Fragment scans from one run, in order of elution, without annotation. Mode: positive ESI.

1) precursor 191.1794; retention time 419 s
mz | height
:-: | :-:
55.055 | 72
67.055 | 34
69.071 | 238
79.055 | 39
81.070 | 109
83.086 | 130
93.070 | 203
95.086 | 637
96.090 | 32
97.102 | 95
107.086 | 360
109.102 | 317
121.101 | 722
122.105 | 38
123.117 | 73
133.101 | 48
135.081 | 33
135.117 | 567
136.120 | 38
149.133 | 160
163.148 | 31
191.180 | 1000

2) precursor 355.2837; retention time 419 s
mz | height
:-: | :-:
57.071 | 229
67.055 | 565
69.070 | 482
81.070 | 984
83.086 | 465
93.070 | 278
95.086 | 1000
97.102 | 322
107.086 | 343
109.101 | 613
119.086 | 212
121.101 | 494
123.117 | 415
133.101 | 294
135.117 | 281
149.132 | 243
161.133 | 276
163.148 | 234
175.148 | 231
245.226 | 269
263.237 | 245
355.281 | 751

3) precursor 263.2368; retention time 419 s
mz | height
:-: | :-:
55.055 | 114
57.071 | 138
67.055 | 675
69.070 | 215
79.055 | 117
81.070 | 1000
83.086 | 187
93.070 | 205
95.086 | 933
97.102 | 106
107.086 | 169
109.101 | 536
119.086 | 124
121.101 | 219
123.117 | 245
133.101 | 192
135.117 | 124
147.117 | 152
149.132 | 102
161.132 | 128
245.226 | 186
263.237 | 181

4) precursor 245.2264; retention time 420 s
mz | height
:-: | :-:
67.055 | 410
69.071 | 259
79.055 | 235
81.070 | 606
91.055 | 312
93.070 | 506
95.086 | 756
105.070 | 291
107.086 | 456
109.101 | 324
119.086 | 447
121.101 | 755
123.117 | 178
133.101 | 758
135.117 | 290
147.117 | 575
149.133 | 302
161.132 | 881
163.148 | 470
175.148 | 522
189.164 | 213
245.226 | 1000

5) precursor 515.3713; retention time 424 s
mz | height
:-: | :-:
80.024 | 50
124.050 | 51
151.073 | 82
209.115 | 141
277.177 | 75
278.184 | 72
345.240 | 139
346.243 | 45
347.219 | 148
348.222 | 51
363.251 | 73
483.344 | 1000
484.348 | 522
485.352 | 54
497.361 | 72
498.364 | 47
515.370 | 154

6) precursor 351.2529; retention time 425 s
mz | height
:-: | :-:
91.055 | 45
93.070 | 208
105.070 | 61
107.086 | 440
109.102 | 46
119.086 | 44
121.065 | 142
123.044 | 43
133.101 | 539
135.117 | 232
151.112 | 40
161.096 | 547
179.107 | 1000
180.110 | 53
197.117 | 40

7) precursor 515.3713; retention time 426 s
mz | height
:-: | :-:
80.024 | 76
109.063 | 51
151.073 | 120
165.088 | 54
166.097 | 83
209.114 | 233
277.178 | 108
278.184 | 76
291.193 | 75
345.240 | 306
347.219 | 363
389.266 | 48
413.301 | 47
415.281 | 1000
416.284 | 132
429.296 | 45
483.343 | 236
497.359 | 118
515.370 | 390

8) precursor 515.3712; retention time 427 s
mz | height
:-: | :-:
80.024 | 129
109.063 | 69
151.073 | 193
165.088 | 115
166.096 | 78
209.115 | 308
210.120 | 95
219.136 | 63
277.177 | 91
278.184 | 121
291.193 | 92
345.240 | 403
346.243 | 135
413.305 | 48
415.281 | 1000
416.285 | 436
457.331 | 53
483.345 | 82
484.346 | 40
497.360 | 70
498.364 | 59
515.369 | 224

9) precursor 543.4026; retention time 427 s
mz | height
:-: | :-:
81.070 | 75
95.086 | 40
483.381 | 1000
484.383 | 176
543.404 | 680

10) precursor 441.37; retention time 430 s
mz | height
:-: | :-:
63.955 | 250
69.070 | 383
81.070 | 543
93.070 | 406
95.086 | 1000
105.070 | 281
107.086 | 691
109.101 | 896
119.086 | 461
121.101 | 657
123.117 | 381
133.101 | 548
135.117 | 636
147.117 | 546
149.133 | 434
159.117 | 292
161.132 | 374
175.148 | 258
187.148 | 231
189.164 | 267
201.164 | 235
203.180 | 440

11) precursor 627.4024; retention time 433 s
mz | height
:-: | :-:
89.060 | 72
171.042 | 1000
479.349 | 374
480.355 | 59
627.401 | 796

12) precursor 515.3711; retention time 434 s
mz | height
:-: | :-:
80.024 | 47
137.057 | 99
195.099 | 61
209.115 | 138
321.204 | 47
347.219 | 1000
348.222 | 320
415.281 | 99
416.284 | 57
429.298 | 87
430.299 | 47
483.344 | 180
484.347 | 101
497.360 | 67
498.362 | 51
515.370 | 92

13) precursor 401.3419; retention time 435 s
mz | height
:-: | :-:
69.071 | 232
71.050 | 186
81.070 | 580
83.086 | 196
85.065 | 954
93.070 | 334
95.086 | 1000
107.086 | 683
109.102 | 737
119.086 | 349
121.101 | 688
123.117 | 326
133.101 | 208
135.117 | 400
147.117 | 210
149.133 | 483
161.133 | 456
163.148 | 770
173.132 | 294
175.148 | 224
177.164 | 264
189.164 | 283

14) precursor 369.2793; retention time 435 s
mz | height
:-: | :-:
69.071 | 183
81.070 | 380
93.070 | 209
95.086 | 474
105.070 | 177
107.086 | 305
109.101 | 356
119.086 | 214
121.101 | 308
123.117 | 547
133.101 | 213
135.117 | 320
137.133 | 229
145.101 | 280
147.117 | 329
149.132 | 192
159.117 | 260
175.148 | 180
185.133 | 175
199.148 | 286
201.164 | 179
323.273 | 1000

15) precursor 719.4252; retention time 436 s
mz | height
:-: | :-:
64.003 | 23
94.027 | 12
163.048 | 16
301.177 | 10
370.199 | 80
371.204 | 9
441.235 | 198
442.238 | 22
719.423 | 1000

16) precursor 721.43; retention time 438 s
mz | height
:-: | :-:
64.916 | 85
81.070 | 20
94.027 | 52
163.048 | 31
370.200 | 159
371.202 | 212
441.235 | 296
442.239 | 503
443.240 | 126
721.425 | 1000

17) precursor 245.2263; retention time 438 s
mz | height
:-: | :-:
69.070 | 186
81.070 | 247
83.086 | 157
93.070 | 115
95.086 | 402
105.070 | 120
107.086 | 259
109.101 | 397
119.086 | 192
121.101 | 288
123.117 | 291
133.101 | 203
135.117 | 324
137.132 | 168
147.117 | 189
149.132 | 353
161.132 | 297
163.148 | 439
175.148 | 530
189.164 | 528
203.179 | 220
245.226 | 1000

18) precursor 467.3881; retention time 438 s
mz | height
:-: | :-:
69.071 | 404
81.070 | 690
89.060 | 236
93.070 | 228
95.086 | 1000
105.070 | 349
107.086 | 723
109.101 | 927
119.086 | 458
121.101 | 644
123.117 | 389
133.101 | 423
135.117 | 572
147.117 | 668
149.132 | 358
159.117 | 382
161.132 | 526
163.148 | 283
189.164 | 836
191.180 | 631
203.180 | 440
217.195 | 345

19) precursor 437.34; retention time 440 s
mz | height
:-: | :-:
81.070 | 402
95.086 | 1000
107.086 | 588
109.102 | 758
119.086 | 353
121.102 | 755
123.117 | 434
133.101 | 383
135.117 | 483
137.133 | 428
145.101 | 321
147.117 | 308
149.133 | 330
187.148 | 304
189.164 | 427
191.180 | 419
205.195 | 304
213.128 | 266
215.143 | 265
231.138 | 493
419.331 | 601
437.343 | 419

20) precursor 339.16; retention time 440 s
mz | height
:-: | :-:
132.996 | 142
144.996 | 142
155.017 | 119
156.996 | 136
159.011 | 239
167.016 | 146
169.032 | 190
171.012 | 200
172.991 | 314
173.027 | 165
174.990 | 136
176.986 | 595
183.047 | 141
184.991 | 129
185.025 | 138
187.006 | 458
189.006 | 215
191.001 | 1000
201.022 | 211
203.001 | 117
205.017 | 267
227.037 | 216

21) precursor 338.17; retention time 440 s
mz | height
:-: | :-:
131.001 | 199
143.000 | 175
153.021 | 128
155.001 | 131
157.016 | 251
165.021 | 185
167.037 | 188
169.016 | 281
170.996 | 416
171.032 | 214
172.991 | 140
174.990 | 627
176.986 | 211
183.032 | 155
185.011 | 514
187.007 | 152
189.006 | 1000
191.001 | 356
199.027 | 217
203.022 | 207
211.027 | 135
225.042 | 203

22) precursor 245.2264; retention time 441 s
mz | height
:-: | :-:
57.071 | 187
63.932 | 185
67.055 | 271
69.071 | 220
81.070 | 506
91.055 | 261
93.070 | 335
95.086 | 547
105.070 | 357
107.086 | 349
109.102 | 311
119.086 | 577
121.101 | 480
133.101 | 753
135.117 | 310
147.117 | 674
149.133 | 350
161.133 | 590
163.148 | 384
175.148 | 509
189.164 | 327
245.227 | 1000

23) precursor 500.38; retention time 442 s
mz | height
:-: | :-:
151.073 | 89
261.183 | 62
262.189 | 78
329.245 | 74
347.256 | 124
467.350 | 1000
468.354 | 644
469.355 | 77
500.380 | 633

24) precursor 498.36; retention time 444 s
mz | height
:-: | :-:
89.059 | 52
126.065 | 34
165.089 | 38
193.120 | 35
194.128 | 115
261.182 | 49
313.214 | 36
329.245 | 51
347.255 | 121
399.287 | 458
467.350 | 675
498.364 | 1000

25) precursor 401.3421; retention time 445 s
mz | height
:-: | :-:
57.071 | 157
67.055 | 189
69.071 | 385
81.070 | 700
83.086 | 175
93.070 | 628
95.086 | 1000
105.070 | 252
107.086 | 515
109.101 | 769
119.086 | 286
121.101 | 491
123.117 | 262
133.101 | 286
135.117 | 503
147.117 | 303
149.132 | 376
159.117 | 181
161.132 | 433
163.148 | 177
175.148 | 187
283.263 | 227

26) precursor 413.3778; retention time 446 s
mz | height
:-: | :-:
57.071 | 413
69.070 | 555
71.086 | 437
81.070 | 803
83.086 | 389
93.070 | 336
95.086 | 794
97.102 | 345
105.070 | 460
107.086 | 323
109.101 | 576
121.101 | 391
123.117 | 318
133.101 | 492
135.117 | 386
145.101 | 405
147.117 | 440
159.117 | 1000
161.132 | 419
173.132 | 459
213.164 | 313
395.367 | 444

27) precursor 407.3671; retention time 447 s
mz | height
:-: | :-:
69.070 | 395
81.070 | 728
95.086 | 1000
107.086 | 554
109.101 | 923
119.086 | 459
121.101 | 533
123.117 | 523
133.101 | 403
135.117 | 510
137.132 | 418
147.117 | 351
149.132 | 350
159.117 | 345
161.132 | 359
189.164 | 381
191.179 | 402
201.164 | 395
203.179 | 629
215.179 | 327
269.226 | 304
407.367 | 407

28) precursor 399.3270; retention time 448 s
mz | height
:-: | :-:
57.071 | 92
69.070 | 111
81.070 | 265
93.070 | 133
95.086 | 286
97.065 | 915
105.070 | 112
107.086 | 228
109.065 | 1000
109.101 | 267
119.086 | 125
121.101 | 184
123.117 | 105
127.112 | 89
133.101 | 146
135.117 | 217
147.117 | 158
149.133 | 158
159.117 | 119
161.132 | 130
173.132 | 99
296.294 | 96

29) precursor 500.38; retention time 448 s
mz | height
:-: | :-:
111.042 | 42
112.050 | 42
125.058 | 49
126.065 | 43
179.104 | 65
193.120 | 56
194.128 | 76
331.224 | 1000
332.228 | 406
399.287 | 322
400.290 | 158
413.303 | 74
467.350 | 109
468.353 | 48
500.380 | 224

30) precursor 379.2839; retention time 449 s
mz | height
:-: | :-:
55.055 | 134
57.071 | 93
67.055 | 756
69.070 | 282
79.055 | 155
81.070 | 1000
83.086 | 180
91.055 | 82
93.070 | 238
95.086 | 815
97.102 | 114
105.070 | 111
107.086 | 180
109.101 | 430
117.055 | 80
119.086 | 126
121.101 | 187
123.117 | 198
133.101 | 140
135.117 | 86
147.117 | 78
161.132 | 71

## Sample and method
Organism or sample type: Euphorbiaceae
MS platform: Q-Exactive Plus
Preparation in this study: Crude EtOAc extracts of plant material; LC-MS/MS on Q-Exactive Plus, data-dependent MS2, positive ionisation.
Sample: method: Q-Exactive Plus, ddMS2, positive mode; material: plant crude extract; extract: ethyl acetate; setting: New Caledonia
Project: New Caledonian Euphorbiaceae part2
